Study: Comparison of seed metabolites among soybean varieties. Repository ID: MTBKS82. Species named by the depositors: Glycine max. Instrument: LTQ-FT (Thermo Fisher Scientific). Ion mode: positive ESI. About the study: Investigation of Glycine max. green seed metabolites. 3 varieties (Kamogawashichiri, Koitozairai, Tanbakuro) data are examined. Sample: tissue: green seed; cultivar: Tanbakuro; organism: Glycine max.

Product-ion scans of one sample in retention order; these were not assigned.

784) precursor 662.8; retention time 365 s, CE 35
m/z 245.2 / 56, 246.1 / 20, 263.1 / 12, 443.2 / 73, 455.4 / 58, 465.4 / 25, 514.5 / 47, 606.5 / 100

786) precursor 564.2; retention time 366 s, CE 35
m/z 163.1 / 5, 255.0 / 100, 324.9 / 4, 416.2 / 3, 416.9 / 31

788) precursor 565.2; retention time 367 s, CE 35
m/z 163.0 / 3, 255.0 / 100, 256.1 / 7, 324.8 / 4, 416.9 / 37, 418.0 / 4

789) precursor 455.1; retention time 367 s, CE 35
m/z 177.9 / 15, 195.2 / 8, 274.0 / 19, 293.1 / 48, 308.2 / 45, 351.2 / 29, 365.3 / 63, 366.3 / 100, 410.0 / 9, 436.1 / 46, 437.4 / 10

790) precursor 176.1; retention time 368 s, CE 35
m/z 159.1 / 100, 160.2 / 6

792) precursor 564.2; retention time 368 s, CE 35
m/z 163.0 / 3, 255.0 / 100, 324.9 / 5, 416.8 / 32

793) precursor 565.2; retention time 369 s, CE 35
m/z 255.0 / 100, 256.1 / 7, 324.9 / 3, 416.8 / 29, 418.0 / 4

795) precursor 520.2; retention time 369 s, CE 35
m/z 148.1 / 13, 177.0 / 100, 178.1 / 19, 255.1 / 40, 255.9 / 5, 339.9 / 3, 355.1 / 7, 391.4 / 4, 416.8 / 11, 502.5 / 14, 503.4 / 5

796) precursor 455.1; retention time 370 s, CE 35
m/z 147.8 / 8, 184.0 / 31, 225.1 / 51, 278.3 / 16, 288.5 / 28, 289.1 / 16, 293.2 / 100, 300.5 / 18, 321.0 / 19, 337.4 / 40, 351.1 / 51, 356.6 / 55, 366.3 / 7, 368.3 / 22, 435.1 / 28

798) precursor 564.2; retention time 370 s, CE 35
m/z 163.0 / 5, 255.0 / 100, 324.8 / 5, 416.9 / 34

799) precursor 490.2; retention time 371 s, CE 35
m/z 148.1 / 100, 360.1 / 3, 378.1 / 3

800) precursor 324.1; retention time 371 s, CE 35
m/z 134.1 / 4, 148.1 / 29, 177.0 / 100

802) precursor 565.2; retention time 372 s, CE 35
m/z 255.0 / 100, 256.1 / 7, 416.9 / 33, 417.9 / 3

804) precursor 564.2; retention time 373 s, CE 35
m/z 163.0 / 5, 255.0 / 100, 256.1 / 4, 324.9 / 4, 416.8 / 34

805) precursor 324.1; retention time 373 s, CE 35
m/z 148.1 / 20, 177.3 / 100

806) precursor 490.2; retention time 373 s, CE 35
m/z 148.1 / 100, 360.1 / 7, 378.1 / 9

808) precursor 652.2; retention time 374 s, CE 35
m/z 215.1 / 3, 217.1 / 10, 218.1 / 3, 223.1 / 5, 241.5 / 6, 247.2 / 9, 259.3 / 11, 271.2 / 6, 276.7 / 4, 289.0 / 23, 290.9 / 3, 306.5 / 11, 310.4 / 16, 325.0 / 100, 343.0 / 14, 472.1 / 5, 474.3 / 3, 481.3 / 8, 486.8 / 14, 490.0 / 47, 536.2 / 7, 607.3 / 11

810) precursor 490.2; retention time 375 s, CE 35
m/z 148.1 / 100, 360.1 / 8, 378.1 / 8

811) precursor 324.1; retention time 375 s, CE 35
m/z 134.1 / 4, 148.2 / 29, 177.1 / 100, 268.2 / 5

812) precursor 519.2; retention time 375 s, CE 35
m/z 177.0 / 100

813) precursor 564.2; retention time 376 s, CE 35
m/z 255.0 / 100, 416.8 / 27

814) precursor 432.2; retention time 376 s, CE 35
m/z 127.1 / 15, 145.2 / 13, 163.0 / 20, 175.2 / 4, 252.0 / 48, 258.5 / 8, 259.2 / 4, 268.1 / 4, 270.0 / 81, 270.9 / 11, 284.2 / 4, 289.1 / 27, 304.2 / 12, 306.9 / 11, 323.9 / 6, 325.0 / 100, 326.0 / 4, 342.7 / 7, 414.2 / 35, 415.4 / 17, 416.1 / 5

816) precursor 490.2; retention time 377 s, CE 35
m/z 148.1 / 100

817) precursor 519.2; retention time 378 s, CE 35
m/z 177.0 / 100

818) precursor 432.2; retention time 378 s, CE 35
m/z 127.1 / 11, 145.1 / 19, 163.1 / 18, 252.1 / 56, 259.0 / 14, 269.9 / 100, 271.1 / 5, 276.8 / 4, 288.9 / 28, 304.3 / 6, 306.4 / 5, 307.1 / 10, 324.8 / 99, 343.0 / 11, 414.2 / 17, 415.5 / 6

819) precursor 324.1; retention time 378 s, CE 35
m/z 134.1 / 4, 148.1 / 31, 177.1 / 100, 204.1 / 8, 268.2 / 22, 269.2 / 4

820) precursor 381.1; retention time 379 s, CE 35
m/z 201.0 / 5, 219.0 / 5, 312.0 / 100, 313.1 / 15, 314.1 / 11

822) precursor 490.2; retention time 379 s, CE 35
m/z 148.1 / 100

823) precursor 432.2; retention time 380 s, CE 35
m/z 127.1 / 12, 145.1 / 14, 163.0 / 16, 252.0 / 59, 259.0 / 8, 269.9 / 100, 276.9 / 8, 289.0 / 30, 306.8 / 11, 324.2 / 9, 324.9 / 77, 325.9 / 3, 342.8 / 12, 414.2 / 12

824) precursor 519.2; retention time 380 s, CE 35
m/z 177.1 / 100

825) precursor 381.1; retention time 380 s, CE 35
m/z 201.1 / 6, 219.0 / 4, 311.2 / 9, 312.0 / 100, 313.1 / 12, 314.1 / 12

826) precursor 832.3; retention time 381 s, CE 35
m/z 484.3 / 8, 488.8 / 37, 490.1 / 100, 525.8 / 21, 635.2 / 17, 809.0 / 45

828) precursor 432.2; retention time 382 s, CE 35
m/z 127.1 / 16, 145.1 / 14, 163.1 / 15, 252.1 / 53, 258.8 / 13, 270.0 / 100, 271.2 / 11, 276.6 / 4, 289.1 / 33, 306.9 / 14, 324.0 / 5, 324.9 / 89, 342.9 / 14, 414.2 / 11

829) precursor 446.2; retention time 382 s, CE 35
m/z 127.1 / 7, 145.1 / 14, 163.1 / 19, 258.9 / 14, 265.4 / 4, 266.1 / 63, 276.7 / 4, 284.0 / 100, 288.4 / 4, 289.0 / 21, 306.8 / 13, 323.7 / 5, 324.9 / 65, 342.9 / 10, 428.2 / 5

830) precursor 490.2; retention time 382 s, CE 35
m/z 147.2 / 9, 148.1 / 100

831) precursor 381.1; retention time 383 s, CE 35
m/z 200.9 / 5, 219.1 / 4, 311.2 / 7, 312.0 / 100, 313.0 / 14, 314.1 / 10

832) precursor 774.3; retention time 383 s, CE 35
m/z 324.6 / 4, 432.1 / 100, 504.5 / 3, 550.3 / 3

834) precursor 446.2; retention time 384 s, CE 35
m/z 127.1 / 5, 145.2 / 13, 163.0 / 13, 259.0 / 12, 265.4 / 6, 266.1 / 56, 271.1 / 6, 276.8 / 6, 283.9 / 100, 288.9 / 28, 307.1 / 7, 324.0 / 7, 324.9 / 53, 342.9 / 9, 428.2 / 6

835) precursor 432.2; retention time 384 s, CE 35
m/z 127.1 / 15, 145.0 / 16, 163.1 / 23, 251.6 / 6, 252.2 / 50, 258.9 / 14, 270.0 / 100, 271.2 / 9, 276.4 / 4, 288.3 / 4, 289.0 / 34, 306.4 / 3, 307.1 / 14, 324.9 / 93, 343.0 / 12, 414.1 / 7

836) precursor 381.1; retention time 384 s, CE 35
m/z 201.0 / 9, 219.2 / 6, 311.4 / 10, 312.0 / 100, 313.1 / 13, 314.0 / 15

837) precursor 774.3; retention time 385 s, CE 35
m/z 246.8 / 3, 270.1 / 11, 289.1 / 3, 324.7 / 11, 432.1 / 100, 520.3 / 5

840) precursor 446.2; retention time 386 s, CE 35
m/z 127.1 / 9, 145.1 / 17, 163.0 / 13, 258.9 / 12, 266.0 / 74, 276.4 / 3, 284.0 / 100, 289.0 / 36, 306.2 / 10, 307.0 / 8, 324.9 / 69, 342.9 / 8, 428.3 / 5

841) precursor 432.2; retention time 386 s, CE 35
m/z 127.1 / 15, 145.1 / 12, 163.0 / 17, 252.1 / 52, 259.0 / 12, 270.0 / 100, 271.1 / 3, 276.2 / 3, 276.9 / 4, 289.0 / 30, 307.0 / 9, 324.3 / 15, 325.0 / 73, 342.7 / 13, 414.0 / 6

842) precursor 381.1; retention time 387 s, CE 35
m/z 201.1 / 13, 219.1 / 18, 310.0 / 5, 311.9 / 100, 313.0 / 15, 314.1 / 7

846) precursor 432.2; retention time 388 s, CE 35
m/z 127.0 / 18, 145.0 / 13, 163.0 / 15, 252.1 / 62, 253.1 / 3, 259.0 / 11, 270.0 / 100, 270.9 / 4, 276.7 / 6, 288.9 / 41, 289.9 / 3, 306.9 / 11, 324.3 / 16, 325.0 / 75, 326.0 / 3, 342.8 / 20, 414.1 / 7

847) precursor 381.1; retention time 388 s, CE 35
m/z 201.1 / 22, 219.1 / 16, 312.1 / 100, 313.1 / 18, 314.1 / 13

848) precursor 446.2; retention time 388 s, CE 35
m/z 127.1 / 6, 145.1 / 17, 163.0 / 16, 258.9 / 8, 266.1 / 76, 271.2 / 5, 276.8 / 4, 283.4 / 11, 284.0 / 100, 289.0 / 36, 307.1 / 7, 325.0 / 51, 342.8 / 16, 428.2 / 5

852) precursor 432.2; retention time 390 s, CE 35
m/z 127.1 / 16, 145.1 / 16, 163.0 / 23, 252.0 / 60, 258.9 / 16, 270.0 / 100, 276.9 / 6, 289.0 / 36, 306.1 / 4, 307.0 / 9, 324.9 / 99, 342.8 / 22, 414.1 / 7

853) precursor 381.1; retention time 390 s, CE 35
m/z 201.1 / 12, 219.1 / 10, 311.9 / 100, 313.0 / 11, 314.1 / 11

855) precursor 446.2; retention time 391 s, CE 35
m/z 145.1 / 14, 163.0 / 17, 258.8 / 11, 265.4 / 6, 266.1 / 56, 276.5 / 4, 284.0 / 100, 288.9 / 30, 306.9 / 5, 324.4 / 11, 325.1 / 37, 343.1 / 11

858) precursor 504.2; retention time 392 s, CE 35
m/z 144.2 / 6, 161.5 / 10, 162.1 / 100, 325.0 / 3

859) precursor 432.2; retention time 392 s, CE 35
m/z 127.1 / 15, 145.0 / 13, 163.0 / 17, 252.1 / 63, 253.1 / 3, 258.4 / 4, 259.1 / 9, 269.9 / 100, 270.9 / 7, 277.0 / 6, 288.4 / 7, 289.1 / 34, 306.4 / 4, 307.1 / 11, 324.3 / 11, 325.0 / 74, 342.8 / 11, 414.1 / 8

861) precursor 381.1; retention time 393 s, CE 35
m/z 201.0 / 5, 219.1 / 10, 311.9 / 100, 313.0 / 15, 314.1 / 10

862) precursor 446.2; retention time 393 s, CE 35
m/z 127.1 / 15, 144.4 / 3, 145.2 / 5, 162.1 / 22, 163.2 / 34, 259.0 / 5, 265.9 / 100, 266.6 / 5, 283.4 / 24, 284.1 / 72, 289.0 / 21, 295.1 / 5, 307.0 / 7, 320.8 / 7, 324.9 / 69, 428.3 / 4

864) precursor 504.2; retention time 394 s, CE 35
m/z 144.1 / 5, 162.0 / 100

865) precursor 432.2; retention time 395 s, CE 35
m/z 127.1 / 11, 145.1 / 16, 163.0 / 22, 252.0 / 62, 259.0 / 12, 269.5 / 15, 270.1 / 94, 271.1 / 6, 276.6 / 9, 288.9 / 38, 306.3 / 4, 307.0 / 20, 324.0 / 3, 325.0 / 100, 342.8 / 18, 414.1 / 5

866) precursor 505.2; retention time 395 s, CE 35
m/z 144.1 / 5, 162.1 / 100, 163.2 / 3

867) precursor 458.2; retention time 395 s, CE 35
m/z 133.4 / 37, 161.2 / 22, 162.2 / 49, 233.1 / 20, 255.0 / 22, 271.3 / 80, 275.7 / 21, 295.4 / 20, 296.3 / 24, 368.9 / 100, 381.2 / 70, 441.3 / 87

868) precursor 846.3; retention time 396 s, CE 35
m/z 325.4 / 61, 503.3 / 61, 504.0 / 100, 504.7 / 10, 742.9 / 27

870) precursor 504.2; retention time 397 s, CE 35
m/z 144.1 / 5, 162.0 / 100

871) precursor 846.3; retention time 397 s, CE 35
m/z 503.9 / 100, 715.4 / 47, 819.4 / 6

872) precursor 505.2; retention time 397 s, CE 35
m/z 144.2 / 6, 162.1 / 100

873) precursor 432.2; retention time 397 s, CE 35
m/z 127.0 / 13, 145.0 / 13, 163.0 / 21, 252.1 / 53, 258.9 / 15, 270.0 / 100, 271.1 / 4, 276.8 / 7, 289.1 / 41, 306.8 / 16, 324.9 / 77, 326.0 / 6, 342.8 / 13, 415.0 / 3
